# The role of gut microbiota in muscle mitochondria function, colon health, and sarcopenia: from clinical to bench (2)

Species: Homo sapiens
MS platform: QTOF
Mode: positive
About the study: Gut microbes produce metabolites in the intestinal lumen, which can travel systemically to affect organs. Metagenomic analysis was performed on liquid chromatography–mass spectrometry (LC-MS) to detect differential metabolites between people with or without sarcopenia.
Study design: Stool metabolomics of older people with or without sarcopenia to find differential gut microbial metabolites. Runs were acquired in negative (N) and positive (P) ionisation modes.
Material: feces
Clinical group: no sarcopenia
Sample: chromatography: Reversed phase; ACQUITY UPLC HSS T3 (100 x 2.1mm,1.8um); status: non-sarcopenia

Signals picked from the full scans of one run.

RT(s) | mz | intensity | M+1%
128 | 85.0 | 4.6e2 | -
128 | 327.0 | 4.2e2 | -
128 | 280.1 | 3.7e2 | -
128 | 274.2 | 3.2e2 | -
128 | 418.2 | 3.1e2 | -
128 | 217.1 | 2.9e2 | -
129 | 306.1 | 8.4e2 | -
129 | 141.0 | 6.4e2 | -
129 | 332.0 | 4.1e2 | -
129 | 197.1 | 3.7e2 | -
129 | 172.0 | 3.3e2 | -
129 | 83.0 | 3.0e2 | -
129 | 182.1 | 9.1e2 | -
129 | 334.2 | 5.2e2 | -
129 | 206.1 | 3.6e2 | -
130 | 173.1 | 1.3e3 | -
130 | 213.1 | 8.3e2 | -
130 | 253.2 | 8.2e2 | -
130 | 343.2 | 6.7e2 | -
130 | 191.0 | 3.7e2 | -
130 | 185.1 | 3.6e2 | -
130 | 182.1 | 1.4e3 | 19
130 | 236.1 | 5.2e2 | -
130 | 169.1 | 4.2e2 | -
130 | 288.1 | 4.0e2 | -
130 | 101.0 | 3.3e2 | -
130 | 155.1 | 3.3e2 | -
131 | 175.0 | 7.0e2 | -
131 | 172.0 | 6.8e2 | -
131 | 457.1 | 5.8e2 | -
131 | 156.1 | 5.7e2 | -
131 | 223.1 | 4.5e2 | -
131 | 174.1 | 1.3e3 | -
131 | 72.1 | 1.1e3 | -
131 | 274.1 | 1.0e3 | -
131 | 238.1 | 7.4e2 | -
131 | 331.2 | 3.5e2 | -
131 | 78.0 | 3.5e2 | -
132 | 264.1 | 1.1e3 | -
132 | 111.0 | 6.2e2 | -
132 | 191.0 | 5.1e2 | -
132 | 304.2 | 4.0e2 | -
132 | 97.0 | 3.3e2 | -
132 | 260.0 | 3.0e2 | -
132 | 219.1 | 9.0e2 | -
132 | 241.1 | 7.9e2 | -
132 | 228.2 | 3.9e2 | -
132 | 215.1 | 3.5e2 | -
133 | 194.0 | 1.0e3 | -
133 | 84.1 | 6.1e2 | -
133 | 165.1 | 5.0e2 | -
133 | 81.9 | 3.0e2 | -
133 | 277.1 | 1.4e3 | -
133 | 143.0 | 8.9e2 | -
133 | 219.1 | 6.7e2 | -
134 | 225.1 | 5.6e2 | -
134 | 409.1 | 5.6e2 | -
134 | 211.1 | 5.3e2 | -
134 | 295.1 | 4.6e2 | -
134 | 203.1 | 4.1e2 | -
134 | 289.1 | 3.1e2 | -
134 | 307.2 | 3.1e2 | -
134 | 170.1 | 1.3e3 | -
134 | 302.1 | 6.8e2 | -
134 | 288.2 | 4.4e2 | -
134 | 166.1 | 3.8e2 | -
134 | 319.2 | 3.3e2 | -
134 | 184.1 | 3.1e2 | -
134 | 393.2 | 3.0e2 | -
135 | 71.0 | 8.6e2 | -
135 | 267.1 | 8.5e2 | -
135 | 71.0 | 8.1e2 | -
135 | 267.1 | 7.1e2 | -
135 | 258.1 | 6.2e2 | -
135 | 173.1 | 5.4e2 | -
135 | 222.1 | 3.8e2 | -
135 | 384.2 | 3.8e2 | -
135 | 311.1 | 3.7e2 | -
135 | 209.1 | 3.0e2 | -
135 | 126.1 | 1.2e3 | -
135 | 207.1 | 1.2e3 | -
135 | 126.0 | 4.3e2 | -
135 | 302.2 | 3.4e2 | -
135 | 263.1 | 2.8e2 | -
136 | 128.1 | 1.3e3 | -
136 | 127.0 | 1.1e3 | -
136 | 318.2 | 1.1e3 | -
136 | 162.1 | 7.9e2 | -
136 | 389.1 | 7.8e2 | -
136 | 308.2 | 3.6e2 | -
136 | 283.1 | 2.8e2 | -
136 | 285.1 | 1.5e3 | -
136 | 208.1 | 5.5e2 | -
136 | 153.1 | 5.3e2 | -
137 | 225.1 | 5.3e2 | -
137 | 143.0 | 1.1e3 | -
137 | 259.2 | 5.5e2 | -
137 | 194.0 | 4.8e2 | -
137 | 362.2 | 4.2e2 | -
137 | 304.2 | 2.7e2 | -
